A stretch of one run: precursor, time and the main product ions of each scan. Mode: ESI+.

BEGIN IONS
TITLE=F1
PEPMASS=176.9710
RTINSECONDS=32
119.050 100
150.014 57
154.943 55
84.959 53
128.952 43
132.003 39
100.993 38
154.034 37
149.012 34
151.958 34
END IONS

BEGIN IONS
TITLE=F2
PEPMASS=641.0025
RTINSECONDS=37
641.010 100
602.021 18
243.942 16
184.989 15
435.952 14
349.822 14
447.152 12
339.224 12
482.826 12
569.356 11
END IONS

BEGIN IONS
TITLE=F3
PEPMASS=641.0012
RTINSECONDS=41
641.007 100
602.020 75
554.805 41
602.122 38
358.899 36
509.357 36
524.707 35
185.987 34
480.886 31
322.871 30
END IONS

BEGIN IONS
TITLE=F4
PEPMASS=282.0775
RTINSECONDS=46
282.078 100
238.084 51
252.959 16
239.089 15
211.943 13
264.945 11
233.930 11
222.059 10
265.240 9
125.098 9
END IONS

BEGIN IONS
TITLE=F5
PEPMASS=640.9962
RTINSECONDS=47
640.998 100
602.021 51
247.937 43
585.568 39
330.964 35
540.014 34
587.376 33
596.572 29
638.009 29
323.931 27
END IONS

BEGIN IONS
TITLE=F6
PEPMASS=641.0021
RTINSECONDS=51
602.017 100
310.963 92
624.168 83
396.779 70
442.837 66
412.962 60
569.283 60
455.971 55
502.724 53
562.021 51
END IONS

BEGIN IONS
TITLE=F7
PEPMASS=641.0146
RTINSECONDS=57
602.018 100
524.082 48
242.941 45
228.907 44
291.934 40
226.950 37
412.333 37
183.948 34
503.072 34
273.971 33
END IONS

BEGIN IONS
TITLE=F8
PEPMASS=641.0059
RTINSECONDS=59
641.004 100
602.024 74
582.014 27
185.946 23
499.018 23
375.076 23
438.903 20
412.916 20
474.189 19
622.052 17
END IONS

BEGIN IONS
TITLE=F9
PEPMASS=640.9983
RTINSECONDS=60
602.010 100
641.001 80
450.520 65
507.946 43
271.888 42
605.470 42
575.459 37
257.839 33
316.942 32
589.785 32
END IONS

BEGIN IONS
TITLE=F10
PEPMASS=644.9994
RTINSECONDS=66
563.791 100
227.966 74
519.450 56
601.096 56
505.167 54
590.498 51
320.971 49
501.757 44
642.006 44
339.227 42
END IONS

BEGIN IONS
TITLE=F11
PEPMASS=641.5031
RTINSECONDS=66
602.021 100
453.445 89
371.966 75
355.881 67
582.019 64
370.814 58
518.005 58
246.986 53
374.826 53
438.690 51
END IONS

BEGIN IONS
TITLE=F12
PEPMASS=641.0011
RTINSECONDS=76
602.019 100
501.147 44
604.023 44
568.771 36
631.498 34
397.963 30
579.533 30
636.009 30
254.921 28
459.982 27
END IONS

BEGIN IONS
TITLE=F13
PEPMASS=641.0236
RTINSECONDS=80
602.012 100
559.135 93
603.025 86
562.010 77
247.939 73
622.620 73
364.907 70
415.976 68
406.053 66
249.934 61
END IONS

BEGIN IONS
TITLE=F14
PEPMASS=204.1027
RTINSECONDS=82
204.104 100
176.108 51
202.088 10
191.128 8
177.105 8
178.991 7
153.948 7
132.083 6
117.936 5
130.066 5
END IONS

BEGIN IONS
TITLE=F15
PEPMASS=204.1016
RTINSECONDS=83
204.103 100
176.109 42
148.078 8
177.113 6
179.979 5
163.026 5
136.971 5
159.938 4
97.957 4
125.958 3
END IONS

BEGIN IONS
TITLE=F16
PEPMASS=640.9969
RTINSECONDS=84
409.324 100
595.025 82
403.847 69
477.691 69
611.321 62
476.008 59
583.804 56
360.973 54
557.768 54
562.015 54
END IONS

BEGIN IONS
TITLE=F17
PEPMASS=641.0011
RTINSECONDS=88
640.998 100
602.020 80
593.347 51
603.017 44
246.918 43
471.868 40
502.875 38
622.017 38
594.823 36
212.914 33
END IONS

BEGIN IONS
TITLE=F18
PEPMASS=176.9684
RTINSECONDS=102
119.039 100
149.014 98
141.050 65
143.017 65
91.054 63
128.949 61
152.955 51
84.959 49
125.958 41
125.002 37
END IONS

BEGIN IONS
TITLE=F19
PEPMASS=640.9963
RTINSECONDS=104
641.001 100
602.017 38
582.009 19
156.998 16
289.943 15
578.957 14
599.555 14
309.947 12
394.859 12
582.762 12
END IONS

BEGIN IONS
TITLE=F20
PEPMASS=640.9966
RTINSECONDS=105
602.014 100
185.951 59
243.939 59
455.989 59
308.709 52
525.255 44
452.858 39
622.033 39
528.851 36
331.950 35
END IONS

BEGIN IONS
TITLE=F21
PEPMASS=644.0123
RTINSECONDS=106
644.010 100
640.999 22
602.018 6
375.981 5
147.068 4
534.786 4
534.541 4
555.865 4
519.985 3
640.940 3
END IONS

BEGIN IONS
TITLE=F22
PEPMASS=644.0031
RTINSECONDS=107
644.010 100
602.027 16
641.514 16
640.989 9
641.028 7
390.847 6
603.005 6
157.074 5
469.296 5
358.736 5
END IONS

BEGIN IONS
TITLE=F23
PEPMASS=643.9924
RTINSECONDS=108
641.006 100
641.500 47
602.021 41
373.965 22
459.848 16
476.988 16
204.968 15
575.366 15
293.014 14
454.031 14
END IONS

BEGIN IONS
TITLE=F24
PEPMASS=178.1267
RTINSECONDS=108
178.123 100
119.049 18
135.930 13
120.052 6
122.023 6
153.935 6
128.948 6
END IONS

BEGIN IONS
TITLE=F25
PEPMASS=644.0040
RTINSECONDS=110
644.011 100
602.032 15
562.009 11
641.002 10
396.005 10
641.307 10
225.966 9
641.511 9
194.970 8
330.832 8
END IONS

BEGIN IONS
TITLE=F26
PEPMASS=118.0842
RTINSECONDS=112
118.086 100
114.005 13
94.992 9
80.944 5
104.061 4
END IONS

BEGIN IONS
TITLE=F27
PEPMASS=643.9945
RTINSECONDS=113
602.026 100
641.010 41
163.960 26
641.501 26
603.027 25
142.952 24
183.019 21
306.948 19
322.900 19
403.971 19
END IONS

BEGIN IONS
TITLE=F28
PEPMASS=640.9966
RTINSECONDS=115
602.026 100
641.002 74
435.973 35
457.746 28
568.663 28
542.327 27
475.991 24
515.889 24
563.831 24
202.081 22
END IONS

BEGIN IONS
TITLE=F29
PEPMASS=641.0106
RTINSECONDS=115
641.003 100
602.026 47
267.120 29
582.016 29
327.936 25
383.782 25
489.574 25
579.398 25
519.997 24
516.778 22
END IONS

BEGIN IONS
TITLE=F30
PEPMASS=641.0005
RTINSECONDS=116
641.008 100
583.014 42
440.459 32
267.940 31
622.064 30
305.873 28
635.992 28
251.974 26
393.820 26
433.982 26
END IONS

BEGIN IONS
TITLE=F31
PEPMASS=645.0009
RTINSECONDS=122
644.994 100
541.038 57
337.216 56
357.996 49
331.799 43
422.930 43
430.959 43
602.026 43
288.994 40
641.509 40
END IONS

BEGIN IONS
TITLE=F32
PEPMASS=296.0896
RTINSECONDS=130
268.060 100
236.078 75
149.108 59
244.888 52
87.027 51
239.060 49
222.952 48
97.944 46
200.072 43
240.996 43
END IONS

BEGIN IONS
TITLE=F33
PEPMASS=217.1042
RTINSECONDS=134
217.105 100
133.931 15
149.014 11
116.068 10
173.081 9
84.959 7
133.102 7
176.098 7
132.083 7
186.924 7
END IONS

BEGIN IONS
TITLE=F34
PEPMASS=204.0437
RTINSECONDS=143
204.043 100
186.028 14
84.954 12
95.060 10
122.077 8
133.971 7
92.986 6
123.066 6
163.939 6
198.000 6
END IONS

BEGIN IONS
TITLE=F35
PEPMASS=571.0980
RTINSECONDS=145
301.074 100
293.013 17
302.075 13
279.089 8
303.072 5
363.010 2
END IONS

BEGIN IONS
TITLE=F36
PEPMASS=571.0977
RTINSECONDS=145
301.073 100
293.014 20
302.075 14
303.075 5
294.016 3
END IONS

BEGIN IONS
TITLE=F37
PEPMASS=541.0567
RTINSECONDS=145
271.032 100
156.012 57
272.033 13
273.028 9
157.014 5
END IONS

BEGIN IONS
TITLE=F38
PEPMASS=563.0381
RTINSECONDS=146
293.013 100
271.030 25
363.011 16
294.013 15
156.011 15
279.091 12
311.024 11
295.013 8
344.998 7
272.034 4
END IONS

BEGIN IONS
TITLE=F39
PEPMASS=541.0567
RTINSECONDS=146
271.032 100
156.011 51
272.034 12
273.029 10
157.015 4
108.045 3
158.008 2
END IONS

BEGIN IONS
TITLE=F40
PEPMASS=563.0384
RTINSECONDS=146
293.013 100
271.032 19
294.016 11
363.009 10
295.014 10
156.011 9
345.000 5
311.022 5
279.093 5
272.033 3
END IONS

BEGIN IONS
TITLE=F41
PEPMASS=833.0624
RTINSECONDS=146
293.014 100
271.033 13
563.036 13
294.015 12
295.009 7
311.025 6
597.012 5
156.012 4
564.039 3
345.000 3
END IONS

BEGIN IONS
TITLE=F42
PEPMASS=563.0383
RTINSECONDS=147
293.014 100
294.016 13
271.033 12
295.009 9
156.014 7
311.024 6
345.000 6
363.012 5
272.043 3
END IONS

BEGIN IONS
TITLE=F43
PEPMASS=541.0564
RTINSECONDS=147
271.033 100
156.011 97
272.036 24
273.029 13
116.025 7
158.007 7
92.048 4
157.013 4
156.051 3
432.842 2
END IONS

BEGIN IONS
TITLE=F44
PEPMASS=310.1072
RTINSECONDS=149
310.108 100
238.085 39
182.061 13
282.077 11
210.091 8
210.055 7
239.094 5
211.096 5
283.081 3
194.061 2
END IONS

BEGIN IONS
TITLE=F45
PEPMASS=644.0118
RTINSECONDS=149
644.011 100
602.021 50
641.001 28
622.025 17
482.686 14
271.040 13
272.002 13
293.033 13
641.509 13
624.937 12
END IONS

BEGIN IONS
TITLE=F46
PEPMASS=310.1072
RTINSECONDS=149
310.107 100
238.086 44
282.078 17
182.063 16
210.057 10
210.091 10
239.089 6
211.059 4
283.076 4
211.092 3
END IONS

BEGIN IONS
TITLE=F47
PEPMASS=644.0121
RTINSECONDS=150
644.012 100
641.005 32
622.019 17
364.253 14
171.002 11
319.163 11
367.083 11
226.909 10
456.425 10
228.972 10
END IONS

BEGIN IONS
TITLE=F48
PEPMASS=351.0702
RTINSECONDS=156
351.071 100
173.095 40
217.914 9
336.974 9
307.995 8
278.937 8
314.953 8
246.107 7
295.027 7
322.159 7
END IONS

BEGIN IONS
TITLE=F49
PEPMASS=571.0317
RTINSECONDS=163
285.021 100
156.012 58
287.018 36
286.023 12
288.020 4
157.014 4
158.009 3
108.045 3
130.017 2
END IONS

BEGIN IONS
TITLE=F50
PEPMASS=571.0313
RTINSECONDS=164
285.021 100
156.011 55
287.017 32
286.024 13
288.019 4
157.014 3
158.007 3
130.018 2
108.046 2
END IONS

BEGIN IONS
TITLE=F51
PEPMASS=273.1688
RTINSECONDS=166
273.170 100
174.908 13
113.965 11
139.008 10
176.970 8
212.934 6
250.932 6
223.897 5
END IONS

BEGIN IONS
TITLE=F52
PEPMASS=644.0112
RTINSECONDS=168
644.014 100
602.012 20
640.990 14
318.882 11
603.042 10
622.031 10
258.079 9
607.969 9
366.433 9
544.582 8
END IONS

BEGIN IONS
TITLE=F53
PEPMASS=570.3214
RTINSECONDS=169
570.322 100
277.944 18
539.975 17
464.779 17
372.965 16
550.324 16
340.810 16
237.987 15
143.029 15
174.075 14
END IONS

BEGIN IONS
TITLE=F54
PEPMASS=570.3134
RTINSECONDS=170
570.319 100
462.804 31
480.991 28
217.067 27
380.940 24
394.871 24
289.914 23
273.026 22
337.208 22
518.002 22
END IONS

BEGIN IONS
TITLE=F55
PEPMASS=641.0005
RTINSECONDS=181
641.001 100
602.025 51
603.022 30
332.756 27
350.834 22
546.605 22
328.685 21
340.963 20
426.827 19
152.007 18
END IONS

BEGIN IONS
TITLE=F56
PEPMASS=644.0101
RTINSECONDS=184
644.009 100
640.993 14
577.032 7
608.984 7
384.022 6
408.999 6
641.507 6
627.369 6
583.660 5
622.049 5
END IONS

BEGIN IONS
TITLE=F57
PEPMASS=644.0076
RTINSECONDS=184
644.013 100
582.012 16
641.014 14
135.012 10
359.904 10
439.973 10
340.997 9
291.045 9
313.377 8
345.870 8
END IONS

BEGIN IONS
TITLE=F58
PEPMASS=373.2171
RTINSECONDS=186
89.060 100
358.002 93
349.002 92
166.087 88
242.951 78
312.705 72
340.758 65
133.085 63
160.030 62
188.111 62
END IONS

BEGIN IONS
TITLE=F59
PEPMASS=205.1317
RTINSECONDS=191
205.132 100
178.120 31
196.132 10
179.098 7
171.012 6
181.954 6
82.073 5
119.045 5
95.972 5
141.990 4
END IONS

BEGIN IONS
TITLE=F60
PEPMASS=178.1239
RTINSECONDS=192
178.124 100
119.049 18
105.016 12
109.102 10
155.976 8
167.023 7
158.962 6
91.053 6
132.943 6
149.015 6
END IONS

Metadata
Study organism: Homo sapiens
MS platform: maXis
Study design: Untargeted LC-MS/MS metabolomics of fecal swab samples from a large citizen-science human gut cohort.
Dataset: AmericanGut3K dataset
Accession: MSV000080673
